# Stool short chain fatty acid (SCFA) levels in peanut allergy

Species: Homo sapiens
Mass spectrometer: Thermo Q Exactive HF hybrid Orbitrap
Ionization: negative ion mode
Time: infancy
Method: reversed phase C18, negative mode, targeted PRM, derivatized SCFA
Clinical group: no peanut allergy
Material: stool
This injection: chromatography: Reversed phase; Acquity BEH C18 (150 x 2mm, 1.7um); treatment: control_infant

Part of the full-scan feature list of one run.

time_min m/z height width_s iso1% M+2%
4.42 285.1707 2.3e4 3 - -
4.42 191.9293 7.0e3 4 - -
4.42 322.8633 7.0e3 5 - -
4.42 303.9498 6.5e3 3 - -
4.42 239.8964 6.2e3 6 - -
4.42 414.7894 5.2e3 5 - -
4.42 168.8354 4.5e3 3 - -
4.43 426.8068 7.5e3 4 - -
4.43 316.8488 7.4e3 16 - -
4.43 172.9816 7.1e3 8 - -
4.43 267.0462 6.8e3 7 - -
4.43 300.0675 5.1e3 1 - -
4.43 224.9988 2.0e4 65 - -
4.43 196.9462 1.6e4 9 - -
4.43 441.2256 9.5e3 8 - -
4.43 164.0456 5.9e3 2 - -
4.44 299.8507 6.1e3 2 - -
4.44 244.9852 7.3e3 46 - -
4.44 247.8502 6.6e3 10 - -
4.44 331.1763 6.3e3 2 - -
4.44 227.9814 1.5e4 27 - -
4.44 316.9059 1.1e4 58 - -
4.44 306.8588 7.5e3 5 - -
4.44 350.1471 6.9e3 2 - -
4.44 186.1128 5.7e3 3 - -
4.44 230.9133 4.9e3 4 - -
4.45 167.8358 2.6e4 47 - -
4.45 181.9369 1.5e4 43 - -
4.45 187.0136 8.7e3 38 - -
4.45 248.9091 6.7e3 8 - -
4.45 211.9076 6.0e3 7 - -
4.45 185.0060 5.5e3 2 - -
4.45 269.9259 4.8e3 3 - -
4.45 339.9081 2.5e4 52 - -
4.45 162.8381 7.3e3 13 - -
4.45 258.0383 6.8e3 9 - -
4.46 235.8629 1.8e4 4 - -
4.46 189.0294 6.3e3 2 - -
4.46 259.0136 5.6e3 4 - -
4.46 161.9248 5.6e3 3 - -
4.46 363.8759 5.1e3 2 - -
4.46 218.9819 1.5e4 44 - -
4.46 401.8849 7.0e3 9 - -
4.46 176.9222 5.9e3 2 - -
4.46 204.9363 5.1e3 2 - -
4.46 209.9290 4.6e3 2 - -
4.47 185.0424 1.1e4 36 - -
4.47 353.8565 1.1e4 5 - -
4.47 180.9296 8.2e3 31 - -
4.47 172.9288 7.4e3 35 - -
4.47 162.9815 6.2e3 5 - -
4.47 222.9833 6.1e3 4 - -
4.47 159.9643 5.6e3 8 - -
4.48 235.9898 2.0e4 10 - -
4.48 226.8992 7.9e3 3 - -
4.48 174.9963 7.7e3 20 - -
4.48 164.0344 7.2e3 29 - -
4.48 160.8411 7.7e3 25 - -
4.48 327.9210 6.2e3 4 - -
4.48 322.9135 6.0e3 2 - -
4.48 383.8513 4.4e3 2 - -
4.49 156.9243 1.3e4 65 - -
4.49 182.8959 7.4e3 43 - -
4.49 300.0675 6.5e3 10 - -
4.49 414.7894 5.2e3 3 - -
4.49 211.0970 4.4e3 4 - -
4.49 265.0305 1.2e4 59 - -
4.49 354.8579 7.7e3 10 - -
4.49 277.9365 6.3e3 2 - -
4.49 169.0497 5.5e3 3 - -
4.50 329.9371 5.6e3 8 - -
4.50 191.9306 7.1e3 6 - -
4.50 400.9092 7.0e3 10 - -
4.50 181.0155 6.0e3 10 - -
4.50 187.9337 5.9e3 7 - -
4.50 287.9159 5.7e3 2 - -
4.50 289.8901 5.6e3 2 - -
4.50 247.9622 5.2e3 2 - -
4.50 182.9207 4.9e3 3 - -
4.50 171.8310 8.6e3 5 - -
4.50 190.0138 8.3e3 3 - -
4.50 215.9260 5.6e3 4 - -
4.50 236.7586 5.5e3 5 - -
4.50 154.9455 5.3e3 2 - -
4.51 185.0060 6.1e3 11 - -
4.51 181.8968 5.0e3 4 - -
4.52 218.9629 7.7e3 45 - -
4.52 290.0231 5.8e3 2 - -
4.52 489.8709 5.3e3 4 - -
4.52 186.1128 5.2e3 1 - -
4.52 212.0973 4.7e3 4 - -
4.52 225.0073 1.6e4 3 - -
4.52 163.0391 6.3e3 1 - -
4.52 191.9294 5.7e3 9 - -
4.52 159.0846 4.5e3 2 - -
4.53 334.9112 1.6e4 90 - -
4.53 372.9032 1.1e4 10 - -
4.53 226.9002 8.1e3 3 - -
4.53 303.9374 8.0e3 16 - -
4.53 194.9264 6.5e3 14 - -
4.53 311.0688 5.6e3 4 - -
4.53 244.9476 5.3e3 4 - -
4.53 255.9182 4.8e3 5 - -
4.53 226.0694 4.8e3 3 - -
4.53 208.9731 4.7e3 6 - -
4.53 171.0266 9.2e3 42 - -
4.53 240.8705 6.4e3 2 - -
4.53 189.0294 6.1e3 6 - -
4.53 227.9124 5.6e3 3 - -
4.53 159.9809 5.1e3 2 - -
4.54 277.8211 6.5e3 2 - -
4.54 320.8862 6.1e3 7 - -
4.54 164.0456 5.6e3 3 - -
4.54 222.8988 5.1e3 2 - -
4.54 207.8775 1.0e4 8 - -
4.54 385.8678 5.0e3 5 - -
4.54 392.8694 4.7e3 7 - -
4.54 363.8757 4.6e3 6 - -
4.54 224.9126 4.1e3 2 - -
4.54 235.8614 2.0e4 7 - -
4.54 366.8874 4.9e3 3 - -
4.55 188.9068 1.7e4 54 - -
4.55 343.8935 7.1e3 47 - -
4.55 176.9222 6.9e3 2 - -
4.55 317.9449 6.3e3 4 - -
4.55 464.8784 5.4e3 5 - -
4.55 327.8593 5.3e3 21 - -
4.55 353.8567 1.0e4 6 - -
4.55 292.9867 7.1e3 80 - -
4.55 333.8773 6.3e3 2 - -
4.55 160.9145 5.7e3 4 - -
4.55 391.8880 5.7e3 2 - -
4.56 226.8988 7.3e3 12 - -
4.56 171.8309 7.0e3 2 - -
4.56 286.9697 6.4e3 41 - -
4.56 174.0012 6.3e3 38 - -
4.56 239.8964 5.5e3 5 - -
4.56 255.9508 5.2e3 3 - -
4.56 172.9817 6.4e3 6 - -
4.56 181.9167 4.7e3 2 - -
4.57 379.8392 7.2e3 6 - -
4.57 267.0462 6.7e3 13 - -
4.57 237.8876 5.2e3 3 - -
4.57 180.9223 5.2e3 1 - -
4.57 161.0446 5.3e3 3 - -
4.58 157.8713 9.4e3 21 - -
4.58 354.8352 6.2e3 6 - -
4.58 327.0970 5.4e3 5 - -
4.58 194.9879 5.2e3 6 - -
4.58 162.9815 5.1e3 2 - -
4.58 159.0846 4.7e3 2 - -
4.58 269.9259 4.5e3 5 - -
4.58 438.2293 1.5e4 3 - -
4.59 342.0941 8.9e3 3 - -
4.59 341.9654 5.8e3 3 - -
4.59 180.9228 4.9e3 2 - -
4.59 373.9052 6.3e3 6 - -
4.59 366.8695 6.1e3 3 - -
4.59 242.8870 5.8e3 3 - -
4.59 239.8868 5.6e3 4 - -
4.59 295.9051 5.3e3 3 - -
4.59 320.8708 4.4e3 3 - -
4.60 293.0610 1.6e4 4 - -
4.60 236.8775 5.1e3 2 - -
4.60 171.8309 7.4e3 3 - -
4.60 464.8785 6.1e3 5 - -
4.60 249.9417 6.0e3 5 - -
4.60 335.8355 5.7e3 4 - -
4.60 414.7893 5.3e3 5 - -
4.60 426.8069 5.2e3 2 - -
4.60 287.9160 5.0e3 6 - -
4.60 233.9125 4.9e3 2 - -
4.60 179.9019 4.9e3 2 - -
4.60 272.9209 4.4e3 3 - -
4.61 190.9039 7.2e3 65 - -
4.61 289.8901 4.9e3 2 - -
4.61 219.9227 4.5e3 1 - -
4.61 226.9969 1.5e4 98 - -
4.61 353.8564 8.7e3 8 - -
4.61 181.8967 4.3e3 3 - -
4.61 181.0155 6.0e3 24 - -
4.62 235.9905 1.8e4 4 - -
4.62 157.8715 1.0e4 7 - -
4.62 207.9840 9.0e3 11 - -
4.62 471.2554 9.0e3 3 - -
4.62 236.7586 5.1e3 5 - -
4.62 277.9366 5.1e3 3 - -
4.62 171.1018 5.1e3 11 - -
4.62 405.8763 4.9e3 5 - -
4.62 159.8684 4.6e3 2 - -
4.62 211.9076 4.4e3 2 - -
4.62 240.8705 5.6e3 6 - -
4.62 259.0136 5.3e3 12 - -
4.62 489.8709 4.8e3 6 - -
4.62 163.0391 4.8e3 5 - -
4.63 310.1157 9.3e3 4 - -
4.63 421.8435 4.7e3 3 - -
4.63 328.9735 4.5e3 4 - -
4.63 258.0383 6.8e3 3 - -
4.63 175.9679 6.6e3 21 - -
4.64 379.8393 5.4e3 4 - -
4.64 211.0970 4.7e3 3 - -
4.64 402.8547 4.6e3 4 - -
4.64 171.8310 8.9e3 5 - -
4.64 369.9217 6.6e3 24 - -
4.64 329.9371 5.8e3 38 - -
4.64 210.9494 4.5e3 3 - -
4.65 339.1309 5.7e3 3 - -
4.65 237.8876 5.3e3 4 - -
4.66 335.8355 5.0e3 3 - -
4.66 204.9363 4.9e3 7 - -
4.66 186.1128 4.8e3 11 - -
4.66 157.0860 4.1e3 2 - -
4.66 235.9900 1.7e4 4 - -
4.66 210.9831 6.4e3 50 - -
4.66 182.9208 5.6e3 5 - -
4.66 259.9096 5.2e3 12 - -
4.66 180.9224 4.5e3 3 - -
4.66 372.9028 8.8e3 12 - -
4.66 195.9241 4.9e3 10 - -
4.66 295.9051 4.9e3 6 - -
4.67 191.9298 7.1e3 22 - -
4.67 230.8996 5.6e3 2 - -
4.67 194.9880 5.2e3 1 - -
4.67 311.8334 4.8e3 5 - -
4.67 255.9182 4.6e3 4 - -
4.67 211.9139 4.2e3 2 - -
4.67 333.8773 3.9e3 4 - -
4.67 216.9367 9.4e3 84 - -
4.67 300.0675 7.6e3 4 - -
4.67 222.9832 5.8e3 46 - -
4.67 187.8935 5.2e3 3 - -
4.67 156.9866 4.8e3 5 - -
4.67 239.8964 4.7e3 2 - -
4.67 154.9318 4.4e3 3 - -
4.68 311.9344 5.4e3 8 - -
4.68 159.9643 5.1e3 3 - -
4.68 200.1286 4.3e3 2 - -
4.68 342.0941 1.1e4 4 - -
4.68 346.8017 6.4e3 11 - -
4.68 347.9420 4.1e3 2 - -
4.68 386.8623 4.1e3 2 - -
4.69 204.9662 4.8e3 3 - -
4.69 239.8869 4.7e3 4 - -
4.69 158.0142 4.7e3 2 - -
4.69 215.9260 4.4e3 3 - -
4.69 277.9366 4.4e3 3 - -
4.69 359.8619 4.2e3 1 - -
4.69 196.9462 1.7e4 13 - -
4.69 174.9142 8.1e3 20 - -
4.69 354.8956 6.8e3 14 - -
4.69 223.9176 5.4e3 8 - -
4.69 162.8382 5.2e3 7 - -
4.69 181.9167 5.1e3 4 - -
4.69 392.8695 4.6e3 5 - -
4.69 184.8965 7.6e3 19 - -
4.69 468.8966 5.1e3 4 - -
4.69 200.8801 4.3e3 3 - -
4.70 440.8897 5.6e3 32 - -
4.70 317.9449 4.1e3 1 - -
4.70 414.7894 5.6e3 4 - -
4.70 328.8944 4.5e3 4 - -
4.71 320.8641 4.8e3 5 - -
4.71 258.0382 4.4e3 7 - -
4.71 379.8394 4.3e3 4 - -
4.71 489.8708 7.2e3 2 - -
4.71 210.9494 5.1e3 11 - -
4.71 243.9260 4.8e3 2 - -
4.71 354.8352 4.3e3 3 - -
4.72 235.8610 1.9e4 4 - -
4.72 157.8712 9.5e3 2 - -
4.72 353.8567 8.2e3 10 - -
4.72 303.9374 5.7e3 2 - -
4.72 218.9698 5.5e3 3 - -
4.72 226.0693 5.0e3 11 - -
4.72 171.8310 4.6e3 2 - -
4.72 226.9176 2.2e4 90 - -
4.72 254.0973 1.4e4 5 - -
4.72 368.0902 6.4e3 3 - -
4.72 154.8975 6.2e3 62 - -
4.73 316.8487 5.3e3 5 - -
4.73 269.9259 5.0e3 4 - -
4.73 211.9139 4.1e3 2 - -
4.73 159.9643 4.0e3 2 - -
4.73 186.0012 3.8e3 6 - -
4.73 251.0783 8.9e3 6 - -
4.73 181.1536 5.7e3 3 - -
4.73 249.9185 4.3e3 6 - -
4.74 181.8968 5.4e3 6 - -
4.74 387.8338 6.1e3 5 - -
4.74 213.0222 4.5e3 2 - -
4.74 157.8620 4.4e3 2 - -
4.74 189.0294 4.0e3 2 - -
4.75 157.8714 8.5e3 2 - -
4.75 442.8940 4.5e3 4 - -
4.75 235.9900 1.7e4 8 - -
4.75 293.0893 6.7e3 3 - -
4.75 336.8906 6.5e3 34 - -
4.75 180.9226 5.4e3 6 - -
4.75 195.9064 4.9e3 10 - -
4.75 289.8902 4.3e3 3 - -
4.75 249.0299 3.8e3 3 - -
4.75 433.8365 3.7e3 3 - -
4.76 324.0448 1.9e4 3 - -
4.76 171.8311 6.6e3 3 - -
4.76 163.8964 6.1e3 54 - -
4.76 216.9089 5.4e3 14 - -
4.76 278.0394 5.0e3 3 - -
4.76 316.8872 4.9e3 10 - -
4.76 287.9160 4.9e3 8 - -
4.76 244.9475 4.6e3 8 - -
4.76 334.8805 4.2e3 4 - -
4.76 300.0675 4.2e3 2 - -
4.76 468.8965 8.3e3 3 - -
4.76 222.8988 5.6e3 50 - -
4.76 421.8438 5.1e3 1 - -
4.76 464.8785 5.0e3 10 - -
4.76 272.9210 5.0e3 6 - -
4.76 242.8870 4.1e3 3 - -
4.77 235.8631 1.2e4 6 - -
4.77 203.0556 7.4e3 3 - -
4.77 180.9298 7.2e3 3 - -
4.77 187.9337 6.7e3 35 - -
4.77 218.9699 4.9e3 8 - -
4.77 324.9425 4.7e3 2 - -
4.77 401.9253 4.6e3 2 - -
4.77 299.8274 4.6e3 3 - -
4.77 240.8705 4.4e3 4 - -
4.77 255.9509 4.1e3 2 - -
4.77 216.0127 5.6e3 3 - -
4.77 164.0456 4.5e3 6 - -
4.77 163.0391 4.1e3 2 - -
4.77 259.9095 4.7e3 6 - -
4.78 207.9838 8.6e3 8 - -
4.78 159.8858 6.2e3 4 - -
4.78 239.8869 5.6e3 3 - -
4.78 225.0615 4.6e3 3 - -
4.78 215.9260 4.5e3 3 - -
4.78 180.9226 6.5e3 6 - -
4.78 328.8944 5.9e3 11 - -
4.78 266.8727 4.4e3 2 - -
4.78 255.9217 4.3e3 2 - -
4.78 239.8963 4.2e3 3 - -
4.78 237.8877 4.0e3 4 - -
4.79 259.0135 6.0e3 21 - -
4.79 391.8880 5.3e3 4 - -
4.79 180.9117 3.8e3 2 - -
4.79 195.0598 5.4e3 3 - -
4.79 289.8854 4.2e3 2 - -
4.79 269.9259 4.1e3 2 - -
4.79 414.7893 4.0e3 2 - -
4.80 157.8713 9.4e3 2 - -
4.80 257.9085 6.5e3 8 - -
4.80 247.8845 5.1e3 7 - -
4.80 187.8936 4.7e3 1 - -
4.80 354.8579 4.3e3 3 - -
4.80 213.0222 4.0e3 3 - -
4.80 296.8902 4.0e3 2 - -
4.80 211.0970 3.9e3 3 - -
4.80 160.9145 5.4e3 8 - -
4.80 234.0518 4.5e3 3 - -
4.80 329.8795 4.1e3 3 - -
4.80 333.9294 3.9e3 3 - -
4.81 171.0191 7.3e3 10 - -
4.81 179.0342 4.4e3 5 - -
4.81 191.9309 7.6e3 18 - -
4.81 171.1018 4.6e3 2 - -
4.81 243.9260 4.4e3 5 - -
4.81 242.8869 4.3e3 3 - -
4.81 316.8487 4.2e3 2 - -
4.81 154.9455 3.9e3 3 - -
4.82 211.9076 5.4e3 12 - -
4.82 159.8684 4.5e3 3 - -
4.82 186.0012 4.2e3 2 - -
4.82 385.8677 3.8e3 2 - -
4.82 157.8712 8.1e3 2 - -
4.82 338.0606 7.0e3 3 - -
4.82 358.8101 4.6e3 14 - -
4.82 311.8334 4.4e3 3 - -
4.82 173.1175 4.0e3 5 - -
4.82 278.9213 8.0e3 66 - -
4.82 373.9052 4.4e3 6 - -
4.83 326.0993 1.2e4 4 - -
4.83 174.9962 7.6e3 9 - -
4.83 182.9207 4.9e3 4 - -
4.83 240.8705 4.8e3 5 - -
4.83 159.9643 4.3e3 3 - -
4.83 249.0297 4.1e3 2 - -
4.83 177.9401 3.9e3 2 - -
4.83 157.8714 8.4e3 2 - -
4.83 353.8565 5.1e3 3 - -
4.83 369.9217 4.9e3 6 - -
4.83 254.9054 4.1e3 4 - -
4.83 218.9339 3.8e3 2 - -
4.84 244.8878 6.8e3 4 - -
4.84 405.8762 5.1e3 15 - -
4.84 299.8411 4.9e3 11 - -
4.84 290.8985 4.9e3 3 - -
4.84 258.0383 4.9e3 4 - -
4.84 204.9018 4.3e3 2 - -
